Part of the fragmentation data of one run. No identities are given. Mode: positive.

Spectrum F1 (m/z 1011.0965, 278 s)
[522.2844,100%]
[464.2802,93%]
[482.2905,39%]
[465.2830,28%]
[523.2869,26%]
[500.3053,12%]
[483.2967,12%]
[466.2866,9%]
[504.2755,8%]
[524.2911,8%]
[999.5955,8%]
[1000.6071,6%]
[484.2921,5%]
[501.3022,4%]
[486.2626,4%]
[467.2859,3%]
[1001.6137,3%]
[505.2802,2%]
[525.2949,2%]

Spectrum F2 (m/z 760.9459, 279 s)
[464.2816,100%]
[522.2853,60%]
[486.2646,32%]
[504.2762,31%]
[465.2851,31%]
[523.2876,19%]
[482.2914,14%]
[466.2842,10%]
[505.2772,9%]
[487.2690,8%]
[524.2828,7%]
[339.2658,5%]
[483.2943,5%]
[500.3004,4%]
[148.0033,3%]
[506.2724,3%]
[126.0208,3%]
[201.1653,3%]
[467.2852,2%]
[484.2995,2%]

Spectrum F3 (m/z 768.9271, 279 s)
[464.2808,100%]
[465.2831,31%]
[522.2827,23%]
[504.2704,15%]
[486.2622,11%]
[482.2885,9%]
[466.2824,9%]
[502.2336,9%]
[523.2943,7%]
[339.2705,7%]
[208.0645,6%]
[544.2684,5%]
[201.1601,5%]
[505.2824,4%]
[302.1371,3%]
[126.0201,3%]
[161.1337,3%]
[486.2136,3%]
[467.2998,2%]
[382.2054,2%]
[503.2328,2%]
[523.2289,2%]

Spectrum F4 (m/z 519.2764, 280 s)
[486.2635,100%]
[464.2797,64%]
[148.0034,54%]
[502.2248,35%]
[465.2835,23%]
[504.2750,21%]
[201.1629,13%]
[339.2628,11%]
[126.0211,8%]
[466.2809,7%]
[503.2287,7%]
[208.0630,7%]
[487.2637,7%]
[175.1473,6%]
[215.1779,6%]
[340.2692,5%]
[361.2413,5%]
[149.1342,5%]
[464.1881,4%]
[321.2499,3%]
[302.1377,3%]
[161.1315,3%]

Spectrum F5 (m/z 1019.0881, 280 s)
[464.2816,100%]
[522.2840,91%]
[482.2936,29%]
[465.2843,26%]
[523.2900,24%]
[500.3029,11%]
[466.2797,10%]
[504.2713,10%]
[483.2897,8%]
[524.2809,7%]
[522.1818,6%]
[999.6089,5%]
[965.5239,5%]
[1001.5357,4%]
[544.2732,4%]
[486.2708,3%]
[484.2868,3%]
[501.3185,3%]
[505.2799,3%]
[1002.5334,3%]
[983.5261,3%]
[966.5082,3%]

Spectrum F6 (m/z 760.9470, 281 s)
[464.2801,100%]
[522.2850,69%]
[465.2862,32%]
[486.2643,29%]
[504.2766,27%]
[523.2875,21%]
[482.2891,12%]
[466.2836,10%]
[505.2784,9%]
[487.2681,9%]
[524.2872,8%]
[506.2700,4%]
[483.2920,4%]
[148.0066,4%]
[488.2625,3%]
[208.0657,3%]
[467.2884,3%]
[339.2666,2%]
[126.0224,2%]
[215.1731,2%]

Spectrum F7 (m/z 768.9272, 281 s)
[464.2822,100%]
[522.2858,36%]
[465.2844,32%]
[504.2716,11%]
[486.2649,10%]
[502.2262,9%]
[523.2858,9%]
[482.2950,8%]
[466.2764,8%]
[339.2614,5%]
[544.2809,4%]
[487.2674,4%]
[505.2803,3%]
[126.0208,3%]
[208.0656,3%]
[520.2397,2%]
[215.1786,2%]
[483.3025,2%]
[201.1565,2%]
[148.0049,2%]
[340.2710,2%]
[503.2270,2%]

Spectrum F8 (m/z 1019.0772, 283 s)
[522.2850,100%]
[464.2815,47%]
[523.2891,25%]
[482.2908,16%]
[465.2855,14%]
[504.2774,11%]
[524.2878,8%]
[500.3035,7%]
[483.2918,5%]
[544.2658,5%]
[466.2848,5%]
[999.6069,5%]
[1001.5425,4%]
[504.2220,2%]
[505.2836,2%]
[486.2693,2%]
[486.2469,2%]
[965.5229,2%]
[501.3137,2%]

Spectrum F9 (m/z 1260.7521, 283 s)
[522.2820,100%]
[464.2842,99%]
[482.3008,79%]
[999.6008,53%]
[1021.5771,47%]
[500.3043,42%]
[1000.6167,42%]
[523.2850,27%]
[1022.5999,23%]
[465.2871,22%]
[523.2520,19%]
[483.2961,17%]
[501.3027,16%]
[1001.6207,13%]
[1023.5576,12%]
[484.2870,12%]
[1023.6177,11%]
[466.2804,10%]
[504.2616,10%]
[1021.4832,10%]
[524.2819,9%]
[522.1780,9%]

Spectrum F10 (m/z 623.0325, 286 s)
[623.0317,100%]
[540.0055,95%]
[477.9889,42%]
[558.0153,32%]
[393.9708,27%]
[475.9929,26%]
[455.9865,25%]
[541.0083,16%]
[415.9725,15%]
[413.9758,15%]
[331.9524,15%]
[351.9598,8%]
[289.9421,8%]
[478.9887,7%]
[329.9573,6%]
[373.9622,6%]
[291.9395,5%]
[287.9485,5%]
[290.9260,5%]
[559.0181,5%]
[395.9709,4%]
[352.9439,4%]

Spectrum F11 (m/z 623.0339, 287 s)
[540.0060,100%]
[623.0319,100%]
[477.9901,42%]
[558.0179,35%]
[475.9920,29%]
[393.9675,28%]
[455.9873,23%]
[413.9762,16%]
[331.9531,14%]
[415.9756,14%]
[289.9435,10%]
[541.0051,10%]
[351.9563,8%]
[457.9870,8%]
[287.9453,8%]
[395.9633,6%]
[269.9388,6%]
[559.0229,5%]
[329.9586,5%]
[353.9528,5%]
[290.9287,5%]
[478.9877,5%]

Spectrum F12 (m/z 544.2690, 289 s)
[544.2662,100%]
[526.2535,4%]
[542.2491,4%]
[527.2448,2%]
[518.2214,2%]
[148.0112,2%]
[245.0991,2%]
[527.1997,2%]
[502.2293,2%]
[538.2554,2%]
[524.2478,1%]
[510.2090,1%]
[312.1207,1%]
[149.0368,1%]
[403.2415,1%]
[538.1605,1%]
[524.3162,1%]
[162.1373,1%]
[228.0517,1%]
[375.3252,1%]
[401.2710,1%]

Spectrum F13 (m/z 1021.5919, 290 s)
[522.2880,100%]
[544.2720,45%]
[523.2830,31%]
[504.2774,28%]
[486.2706,19%]
[505.2751,16%]
[504.2190,13%]
[464.2725,13%]
[465.2689,12%]
[505.2291,11%]
[545.2477,9%]
[524.2888,9%]
[520.2491,8%]
[487.2654,8%]
[524.2207,7%]
[464.3116,6%]
[148.0018,6%]
[540.2431,5%]
[502.2184,5%]
[538.2430,5%]
[885.3213,5%]
[190.0741,5%]

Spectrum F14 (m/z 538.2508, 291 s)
[538.2482,100%]
[520.2347,19%]
[521.2478,10%]
[502.2304,10%]
[522.2063,4%]
[503.2357,4%]
[255.2084,3%]
[522.2493,3%]
[536.2205,3%]
[536.2581,3%]
[459.3101,3%]
[208.1375,3%]
[457.3098,3%]
[271.1507,2%]
[137.1106,2%]
[519.2187,2%]
[211.1517,2%]
[184.0712,2%]
[135.1042,2%]
[383.3283,2%]
[435.1656,2%]
[423.1811,2%]

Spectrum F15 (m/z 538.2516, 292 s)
[538.2523,100%]
[520.2411,19%]
[502.2347,8%]
[502.1840,7%]
[159.1178,6%]
[521.2411,6%]
[255.1942,4%]
[271.1983,4%]
[503.2328,4%]
[536.2557,4%]
[134.1124,4%]
[147.9933,4%]
[520.1580,4%]
[250.1071,3%]
[262.0972,3%]
[536.3884,3%]
[157.0229,3%]
[213.1519,3%]
[522.2145,3%]
[127.0202,3%]
[189.1631,3%]
[423.2137,3%]

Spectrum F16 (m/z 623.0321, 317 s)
[540.0062,100%]
[623.0322,99%]
[477.9890,35%]
[558.0172,31%]
[393.9693,26%]
[475.9921,23%]
[455.9858,17%]
[415.9703,16%]
[331.9509,12%]
[541.0085,12%]
[413.9745,12%]
[457.9815,8%]
[351.9566,8%]
[289.9443,8%]
[478.9824,7%]
[395.9698,7%]
[353.9586,6%]
[333.9492,5%]
[290.9316,4%]
[291.9356,4%]
[287.9478,4%]
[373.9615,4%]

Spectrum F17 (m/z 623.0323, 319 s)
[540.0032,100%]
[623.0297,91%]
[477.9863,41%]
[558.0156,34%]
[393.9716,26%]
[475.9947,23%]
[455.9874,20%]
[415.9666,17%]
[413.9781,16%]
[541.0148,13%]
[331.9537,11%]
[457.9894,8%]
[289.9451,8%]
[351.9572,8%]
[353.9553,8%]
[204.9737,6%]
[287.9416,6%]
[373.9582,5%]
[352.9430,5%]
[274.9286,5%]
[395.9640,5%]
[329.9543,5%]

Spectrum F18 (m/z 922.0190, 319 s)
[922.0158,100%]
[528.2698,7%]
[789.9973,6%]
[768.3184,5%]
[529.2949,5%]
[321.1426,4%]
[495.2719,4%]
[626.1232,4%]

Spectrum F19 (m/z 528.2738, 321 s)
[528.2719,100%]
[135.1230,4%]
[310.2293,4%]
[276.9785,4%]
[349.2893,4%]
[526.2624,4%]
[199.1506,4%]
[350.2411,4%]
[338.2673,4%]
[132.9802,3%]
[362.2048,3%]

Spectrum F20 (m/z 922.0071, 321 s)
[528.2802,100%]
[421.2055,71%]
[441.3165,59%]
[638.1547,58%]
[654.1848,56%]

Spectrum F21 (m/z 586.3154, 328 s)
[586.3139,100%]
[584.2944,7%]
[199.0318,5%]
[184.0744,4%]
[558.0281,4%]
[557.9810,4%]
[365.3118,4%]
[413.0576,4%]
[145.1021,4%]
[213.1286,4%]
[569.2990,3%]
[550.2988,3%]

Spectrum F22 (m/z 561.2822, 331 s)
[142.9378,100%]
[441.3331,14%]
[561.2821,12%]
[148.0034,4%]
[144.9353,4%]
[442.3375,3%]
[559.2685,2%]
[506.3141,2%]
[488.2182,2%]
[201.1667,2%]
[143.9415,2%]

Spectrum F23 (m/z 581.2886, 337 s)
[405.2495,100%]
[203.1179,96%]
[349.1862,43%]
[188.1060,42%]
[350.1916,23%]
[216.1348,22%]
[406.2635,20%]
[389.2010,16%]
[581.2809,15%]
[389.2254,13%]
[390.2263,13%]
[333.1508,12%]
[347.1707,12%]
[204.1242,11%]
[218.1505,11%]
[388.2232,9%]
[405.1968,9%]
[217.1453,7%]
[538.2509,7%]
[522.2363,7%]
[373.2270,7%]
[203.0753,6%]

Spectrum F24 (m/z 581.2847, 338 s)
[203.1191,100%]
[405.2538,53%]
[367.3352,46%]
[349.1829,37%]
[188.1059,30%]
[215.1787,22%]
[141.0158,21%]
[350.1958,21%]
[216.1414,19%]
[406.2569,19%]
[230.1537,17%]
[388.2184,16%]
[581.2811,15%]
[218.1554,14%]
[204.1257,13%]
[187.1472,13%]
[390.2319,12%]
[255.2032,12%]
[368.3494,12%]
[203.1493,12%]
[525.2255,11%]
[216.1841,11%]

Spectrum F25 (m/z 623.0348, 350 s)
[540.0065,100%]
[623.0328,75%]
[477.9890,43%]
[558.0123,31%]
[455.9858,25%]
[475.9913,19%]
[393.9731,19%]
[415.9734,15%]
[413.9768,13%]
[331.9545,12%]
[541.0120,8%]
[351.9586,8%]
[287.9449,8%]
[289.9395,7%]
[457.9796,6%]
[559.0182,6%]
[333.9443,6%]
[274.9324,5%]
[353.9506,5%]
[291.9347,5%]
[329.9542,4%]
[373.9670,4%]

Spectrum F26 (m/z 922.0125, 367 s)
[922.0145,100%]
[104.1085,9%]
[301.0625,8%]
[342.9118,7%]
[686.2101,6%]
[500.9686,6%]
[619.0826,5%]

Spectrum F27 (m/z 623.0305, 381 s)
[540.0043,100%]
[623.0310,93%]
[477.9888,49%]
[558.0151,35%]
[475.9937,24%]
[393.9696,22%]
[455.9866,21%]
[331.9521,14%]
[415.9714,14%]
[413.9761,12%]
[540.9886,7%]
[329.9593,7%]
[333.9518,7%]
[457.9719,7%]
[274.9365,7%]
[291.9326,7%]
[351.9593,7%]
[269.9351,6%]
[478.9919,6%]
[352.9450,6%]
[287.9382,6%]
[290.9254,6%]

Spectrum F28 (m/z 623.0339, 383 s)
[540.0067,100%]
[623.0309,86%]
[477.9894,39%]
[558.0173,34%]
[475.9903,24%]
[455.9825,21%]
[393.9722,20%]
[539.9260,14%]
[415.9752,13%]
[541.0114,11%]
[413.9785,11%]
[331.9438,10%]
[289.9444,9%]
[351.9616,8%]
[184.0746,6%]
[395.9695,6%]
[457.9881,6%]
[478.9906,6%]
[353.9506,6%]
[373.9637,5%]
[457.9582,5%]
[269.9351,5%]

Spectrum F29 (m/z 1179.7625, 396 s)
[217.0290,100%]
[199.0192,42%]
[601.3677,34%]
[218.0370,28%]
[602.3538,16%]
[603.3761,7%]
[367.3340,6%]
[425.3210,5%]
[603.2532,5%]
[623.3514,5%]
[235.0515,5%]
[385.3575,5%]
[480.1949,5%]
[385.3184,4%]
[216.9132,4%]
[601.2623,4%]

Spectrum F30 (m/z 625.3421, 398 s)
[622.0293,100%]
[623.0312,37%]
[540.0052,19%]
[477.9851,10%]
[541.0048,7%]
[239.0110,6%]
[558.0201,5%]
[455.9807,5%]
[393.9678,5%]
[557.9984,4%]
[623.3492,4%]
[475.9893,4%]
[351.9562,3%]
[478.9819,3%]
[331.9500,3%]
[413.9828,3%]
[415.9720,2%]
[269.9380,2%]
[621.8503,2%]
[289.9358,2%]
[559.0273,2%]

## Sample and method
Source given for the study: animalia
Acquired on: maXis
Preparation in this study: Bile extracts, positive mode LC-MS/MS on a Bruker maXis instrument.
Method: positive mode LC-MS/MS, maXis
Material: bile
Dataset: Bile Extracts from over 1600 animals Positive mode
